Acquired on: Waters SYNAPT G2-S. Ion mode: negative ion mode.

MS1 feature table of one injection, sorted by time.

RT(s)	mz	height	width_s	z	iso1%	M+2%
839	530.825	5.6e2	12	-	-	-
840	114.989	9.2e2	9	-	-	-
840	196.906	8.6e2	7	-	-	-
840	252.863	8.3e2	7	-	-	-
840	260.917	8.0e2	10	-	-	-
840	392.869	7.5e2	6	-	-	-
840	526.848	6.2e2	7	-	-	-
840	460.859	6.1e2	5	-	-	-
840	476.835	5.9e2	10	-	-	-
840	330.900	5.8e2	6	-	-	-
840	280.858	5.8e2	9	-	-	-
840	544.825	5.3e2	6	-	-	-
840	152.916	4.6e2	8	-	-	-
841	344.836	3.1e3	5	-	-	-
841	340.859	3.0e3	4	-	-	-
841	346.832	2.7e3	4	-	-	-
841	192.929	2.7e3	4	-	-	-
841	288.937	2.6e3	6	1	15	12
841	342.855	2.5e3	5	-	-	-
841	232.891	2.4e3	5	-	-	-
841	324.882	2.4e3	5	-	-	-
841	158.979	2.1e3	6	1	13	22
841	250.864	1.8e3	3	-	-	-
841	276.881	1.8e3	5	-	-	-
841	326.864	1.7e3	7	1	20	45
841	538.804	1.6e3	4	-	-	-
841	146.924	1.4e3	6	-	-	-
841	206.874	1.4e3	4	-	-	-
841	270.870	1.3e3	4	-	-	-
841	458.861	1.3e3	6	-	-	-
841	470.816	1.3e3	4	-	-	-
841	278.897	1.3e3	5	-	-	-
841	540.798	1.2e3	5	-	-	-
841	588.819	1.2e3	6	-	-	-
841	102.933	1.1e3	4	-	-	-
841	189.932	1.1e3	5	-	-	-
841	234.887	1.0e3	5	-	-	-
841	194.924	9.4e2	6	-	-	-
841	254.840	8.8e2	4	-	-	-
841	222.869	8.5e2	4	-	-	-
841	308.907	8.0e2	8	-	-	-
841	462.838	7.4e2	10	-	-	-
841	306.910	6.5e2	4	-	-	-
841	280.893	6.1e2	6	-	-	-
841	148.920	5.9e2	6	-	-	-
841	522.828	5.8e2	6	-	-	-
841	310.886	5.2e2	3	-	-	-
841	454.841	4.6e2	6	-	-	-
842	190.928	2.1e3	5	-	-	-
842	319.889	1.8e3	4	-	-	-
842	390.874	1.4e3	6	-	-	-
842	342.836	1.3e3	4	-	-	-
842	452.844	1.1e3	6	-	-	-
842	520.831	1.0e3	5	-	-	-
842	394.850	9.0e2	10	-	-	-
842	102.949	8.5e2	5	-	-	-
842	145.942	8.2e2	5	-	-	-
842	278.877	6.0e2	5	-	-	-
842	254.858	5.7e2	6	-	-	-
842	310.862	5.1e2	6	-	-	-
842	464.802	4.9e2	4	-	-	-
842	546.792	4.6e2	6	-	-	-
843	320.886	2.9e3	7	-	-	-
843	146.939	1.5e3	7	-	-	-
843	312.861	8.9e2	8	-	-	-
843	276.896	7.6e2	7	-	-	-
843	275.899	5.4e2	5	-	-	-
844	324.863	1.8e3	8	-	-	-
844	434.871	1.5e3	7	-	-	-
844	372.902	1.0e3	15	-	-	-
844	570.845	9.3e2	9	-	-	-
844	502.859	8.5e2	5	-	-	-
844	178.949	6.0e2	9	-	-	-
844	102.972	5.7e2	20	-	-	-
844	638.832	5.3e2	8	-	-	-
844	354.896	5.0e2	16	-	-	-
844	450.842	4.6e2	10	-	-	-
844	278.915	4.5e2	14	-	-	-
844	518.829	4.4e2	8	-	-	-
845	146.961	2.6e3	24	-	-	-
845	440.888	1.7e3	9	-	-	-
845	460.838	1.5e3	8	-	-	-
845	376.878	1.0e3	9	-	-	-
845	308.890	9.9e2	9	-	-	-
845	508.876	9.9e2	8	-	-	-
845	512.852	9.0e2	10	-	-	-
845	506.836	5.6e2	8	-	-	-
845	118.967	4.5e2	10	-	-	-
847	310.930	2.0e3	16	-	-	-
847	444.866	1.0e3	9	-	-	-
847	243.880	8.5e2	18	-	-	-
847	514.892	8.3e2	13	-	-	-
847	164.928	6.4e2	11	-	-	-
847	580.837	5.5e2	9	-	-	-
847	576.862	5.2e2	9	-	-	-
849	518.869	5.9e2	14	-	-	-
849	596.811	5.3e2	19	-	-	-
850	378.918	2.6e3	16	-	-	-
850	224.939	9.3e2	16	-	-	-
850	360.912	7.5e2	14	-	-	-
851	446.906	1.0e3	14	-	-	-
851	382.895	6.2e2	11	-	-	-
851	292.925	5.4e2	17	-	-	-
852	384.935	8.6e2	13	-	-	-
852	452.921	8.6e2	11	-	-	-
852	450.882	8.5e2	13	-	-	-
852	582.879	5.5e2	13	-	-	-
854	248.960	2.9e3	17	-	-	-
854	316.948	1.9e3	14	-	-	-
854	520.909	6.9e2	12	-	-	-
855	180.973	1.7e3	16	-	-	-
855	248.910	4.4e2	6	-	-	-
859	528.824	6.7e2	8	-	-	-
860	290.890	7.0e2	12	-	-	-
860	498.826	5.2e2	7	-	-	-
862	376.886	5.3e2	18	-	-	-
862	540.716	4.9e2	15	-	-	-
864	218.868	9.3e2	24	-	-	-
864	342.833	6.3e2	7	-	-	-
865	341.837	8.2e2	20	-	-	-
865	430.802	5.8e2	10	-	-	-
865	406.827	5.4e2	19	-	-	-
865	480.785	4.5e2	9	-	-	-
867	294.830	2.2e3	31	1	21	-
867	336.858	9.9e2	25	-	-	-
867	342.836	8.0e2	24	-	-	-
867	456.861	4.9e2	27	-	-	-
867	744.647	4.8e2	11	-	-	-
869	340.835	4.6e3	31	-	-	-
869	476.776	1.1e3	24	-	-	-
869	508.747	1.0e3	23	-	-	-
869	250.840	9.5e2	31	-	-	-
869	644.720	7.4e2	20	1	32	-
869	338.840	6.3e2	15	-	-	-
869	264.875	5.2e2	8	-	-	-
869	440.762	4.7e2	15	-	-	-
870	262.858	1.9e3	23	1	15	-
870	222.846	8.9e2	24	-	-	-
870	308.863	8.2e2	25	-	-	-
870	408.788	5.8e2	26	-	-	-
871	540.720	6.1e2	18	-	-	-
871	540.820	5.1e2	27	-	-	-
872	296.846	1.1e3	21	-	-	-
872	164.915	4.5e2	32	-	-	-
873	298.807	1.2e3	30	-	-	-
873	472.833	8.5e2	24	-	-	-
873	339.838	5.2e2	24	-	-	-
875	394.789	9.0e2	35	1	23	-
875	430.805	8.1e2	19	-	-	-
876	576.734	1.1e3	20	-	-	-
876	344.812	9.3e2	36	-	-	-
876	312.841	5.4e2	21	-	-	-
877	206.851	6.7e2	25	-	-	-
877	410.823	5.1e2	23	-	-	-
880	196.901	4.8e2	18	-	-	-
881	409.824	6.3e2	25	-	-	-
886	196.905	6.0e2	5	-	-	-
888	480.788	4.7e2	9	-	-	-
889	462.778	7.1e2	8	-	-	-
